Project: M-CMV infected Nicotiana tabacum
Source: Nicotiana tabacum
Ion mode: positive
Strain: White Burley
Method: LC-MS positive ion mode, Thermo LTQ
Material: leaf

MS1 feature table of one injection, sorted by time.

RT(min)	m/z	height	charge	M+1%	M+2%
2.98	488.7	2.5e5	1	28	-
2.98	486.7	1.3e5	-	-	-
2.98	490.8	1.1e5	1	20	5
2.98	266.0	1.0e5	1	14	-
2.98	488.1	9.3e4	-	-	-
2.98	268.0	9.2e4	1	17	-
2.98	244.1	6.8e6	1	13	-
2.99	391.2	4.9e4	-	-	-
3.01	280.1	6.9e4	1	23	-
3.01	96.0	2.0e5	-	-	-
3.03	197.1	3.0e5	-	-	-
3.03	198.1	1.0e5	-	-	-
3.03	219.2	6.2e4	-	-	-
3.03	196.0	4.1e5	-	-	-
3.03	432.3	8.9e4	1	25	-
3.03	218.1	7.0e4	-	-	-
3.05	406.1	8.6e4	1	23	-
3.05	411.4	5.5e4	1	21	-
3.05	252.3	4.6e4	-	-	-
3.06	95.7	1.2e5	-	-	-
3.09	337.3	5.1e4	1	24	-
3.10	201.2	7.7e4	-	-	-
3.14	238.3	2.3e5	1	21	-
3.16	537.2	8.2e4	1	35	9
3.19	193.1	2.2e5	1	15	-
3.19	400.2	6.2e4	1	21	13
3.22	234.1	7.9e6	1	11	2
3.22	217.2	1.3e6	1	12	2
3.22	455.1	5.0e5	1	23	5
3.22	239.1	4.2e5	1	12	-
3.22	704.2	9.5e4	1	34	12
3.22	139.1	6.1e4	-	-	-
3.23	449.8	5.4e4	1	12	8
3.23	454.4	5.2e4	-	-	-
3.25	188.1	1.5e5	1	16	11
3.25	210.1	5.4e4	-	-	-
3.25	105.9	5.2e4	-	-	-
3.26	266.1	2.2e5	1	14	-
3.28	172.2	4.9e4	-	-	-
3.28	240.1	4.6e4	-	-	-
3.29	236.1	1.6e5	1	14	-
3.32	374.2	1.4e5	1	22	7
3.33	321.1	6.9e4	1	20	-
3.35	704.2	8.9e4	1	36	6
3.37	102.0	1.5e5	-	-	-
3.38	473.5	5.9e5	1	32	6
3.39	321.1	4.6e4	-	-	-
3.40	270.2	8.0e4	-	-	-
3.45	151.1	1.1e6	1	18	2
3.45	173.1	4.8e4	-	-	-
3.45	150.1	8.6e4	-	-	-
3.46	197.0	6.4e4	-	-	-
3.51	390.4	3.8e5	1	33	7
3.52	389.4	7.1e5	-	-	-
3.52	388.4	7.7e4	-	-	-
3.54	218.3	4.3e5	1	14	-
3.56	95.7	1.5e5	-	-	-
3.56	475.5	1.3e5	1	35	7
3.59	166.2	5.1e4	-	-	-
3.59	199.0	4.5e6	1	16	2
3.59	204.1	1.1e6	1	18	3
3.59	447.0	5.0e4	-	-	-
3.60	198.1	1.7e7	-	-	-
3.60	181.2	5.8e6	-	-	-
3.60	203.1	4.2e6	-	-	-
3.60	182.2	1.5e6	1	16	2
3.60	179.2	2.3e5	-	-	-
3.60	384.0	1.8e5	1	34	11
3.60	136.1	1.3e5	1	15	-
3.60	233.1	8.1e4	-	-	-
3.60	611.9	6.0e4	-	-	-
3.60	376.3	5.8e4	-	-	-
3.60	235.0	4.9e4	-	-	-
3.60	337.3	4.6e4	-	-	-
3.60	180.2	1.4e6	-	-	-
3.60	135.1	5.3e5	-	-	-
3.60	383.1	4.1e5	-	-	-
3.60	202.2	3.7e5	-	-	-
3.60	377.8	2.3e5	1	42	17
3.60	262.4	2.0e5	1	14	-
3.60	151.1	1.8e5	-	-	-
3.60	446.0	8.6e4	-	-	-
3.60	219.1	5.8e4	-	-	-
3.60	415.2	5.6e4	-	-	-
3.60	376.7	5.3e4	-	-	-
3.60	595.2	5.1e4	-	-	-
3.60	165.2	4.7e4	-	-	-
3.61	197.1	2.0e6	-	-	-
3.61	611.1	7.6e4	-	-	-
3.61	445.3	5.4e4	-	-	-
3.61	594.2	5.1e4	-	-	-
3.62	164.1	4.8e4	-	-	-
3.62	134.2	5.9e4	-	-	-
3.63	96.0	2.6e5	-	-	-
3.66	322.2	8.5e4	1	18	11
3.67	304.1	1.1e5	-	-	-
3.75	522.4	2.5e5	-	-	-
3.75	523.4	2.0e5	1	43	16
3.75	371.1	7.5e4	1	25	-
3.75	521.5	5.5e4	-	-	-
3.75	393.4	4.8e4	1	23	-
3.76	97.8	5.1e4	-	-	-
3.77	96.0	2.9e5	-	-	-
3.81	316.1	1.6e5	1	20	6
3.81	321.2	1.0e5	1	22	10
3.82	151.1	2.2e5	-	-	-
3.83	150.1	7.2e5	-	-	-
3.83	149.2	8.2e4	-	-	-
3.83	299.0	6.3e4	-	-	-
3.83	167.0	5.7e4	-	-	-
3.83	172.1	5.7e4	-	-	-
3.84	180.1	2.5e5	-	-	-
3.87	254.1	7.3e4	1	21	23
3.90	457.2	1.4e5	1	23	6
3.90	479.4	6.7e4	1	24	-
3.90	474.0	4.6e4	-	-	-
3.92	194.1	2.4e5	-	-	-
3.92	95.7	1.5e5	-	-	-
3.92	476.4	5.8e4	-	-	-
3.92	228.0	6.8e4	1	18	-
3.92	233.1	5.0e4	-	-	-
3.92	171.2	4.9e4	-	-	-
3.96	206.1	1.1e5	-	-	-
3.98	195.9	1.1e5	-	-	-
3.99	300.3	1.2e5	-	-	-
3.99	302.2	1.1e5	-	-	-
3.99	325.3	8.3e4	-	-	-
3.99	626.2	7.4e4	1	50	-
3.99	303.4	5.0e4	-	-	-
4.00	324.3	1.9e5	-	-	-
4.00	301.2	1.9e5	-	-	-
4.00	625.1	9.1e4	-	-	-
4.00	319.1	8.3e4	-	-	-
4.00	222.1	5.1e4	-	-	-
4.01	195.1	8.0e4	-	-	-
4.01	172.2	1.4e5	-	-	-
4.01	227.2	1.1e5	-	-	-
4.01	173.1	7.1e4	-	-	-
4.02	190.1	1.3e5	1	19	-
4.03	96.2	4.7e5	-	-	-
4.06	459.1	4.7e4	1	37	-
4.06	823.3	9.5e4	1	49	13
4.12	821.2	1.7e5	1	57	-
4.12	843.4	5.5e4	1	48	-
4.16	278.3	7.0e6	1	25	3
4.16	591.2	1.1e5	1	39	-
4.18	548.2	4.6e4	1	43	-
4.19	348.2	4.6e4	1	24	-
4.21	342.2	1.4e5	1	22	8
4.22	213.1	3.3e5	1	14	-
4.23	212.1	1.2e6	-	-	-
4.23	195.2	1.8e5	-	-	-
4.23	211.3	1.6e5	-	-	-
4.23	194.2	6.1e4	-	-	-
4.23	217.1	5.9e4	-	-	-
4.28	450.2	4.5e5	1	23	5
4.28	455.4	3.2e5	1	19	5
4.28	246.3	2.6e5	1	15	-
4.30	301.3	4.7e4	-	-	-
4.30	290.4	1.1e5	1	24	-
4.34	96.0	3.0e5	-	-	-
4.34	359.3	1.1e5	1	31	-
4.37	372.1	4.7e4	1	23	-
4.45	807.4	3.4e5	1	46	15
4.45	829.5	1.0e5	1	50	13
4.51	96.0	3.5e5	-	-	-
4.52	347.3	6.6e4	1	37	16
4.54	403.3	1.0e5	1	35	11
4.57	470.3	1.1e6	1	23	6
4.57	475.4	4.6e5	1	27	7
4.58	394.3	2.8e5	1	26	5
4.58	399.3	1.6e5	1	20	5
4.59	95.9	2.3e5	-	-	-
4.60	805.4	1.2e5	1	43	15
4.62	232.1	1.4e5	1	15	-
4.62	226.0	8.4e6	1	26	4
4.62	209.2	1.0e6	1	25	3
4.62	208.2	6.6e5	-	-	-
4.62	231.1	3.9e5	-	-	-
4.62	207.3	9.8e4	-	-	-
4.63	434.1	5.2e4	-	-	-
4.64	490.2	3.0e5	1	25	6
4.64	389.3	1.0e5	-	-	-
4.64	390.2	9.3e4	-	-	-
4.64	388.3	6.9e4	-	-	-
4.64	495.3	6.8e4	1	27	9
4.64	391.2	5.9e4	1	25	-
4.66	502.1	4.7e4	1	35	-
4.67	332.1	1.4e5	1	34	11
4.67	315.3	1.2e5	-	-	-
4.67	337.3	7.1e4	1	36	-
4.67	316.3	5.0e4	1	30	-
4.67	314.3	2.5e5	-	-	-
4.67	331.2	2.4e5	-	-	-
4.67	268.3	1.0e5	-	-	-
4.67	330.4	9.9e4	-	-	-
4.67	336.3	9.8e4	-	-	-
4.67	269.3	7.2e4	1	31	-
4.73	95.5	1.1e5	-	-	-
4.75	507.5	7.2e4	1	27	-
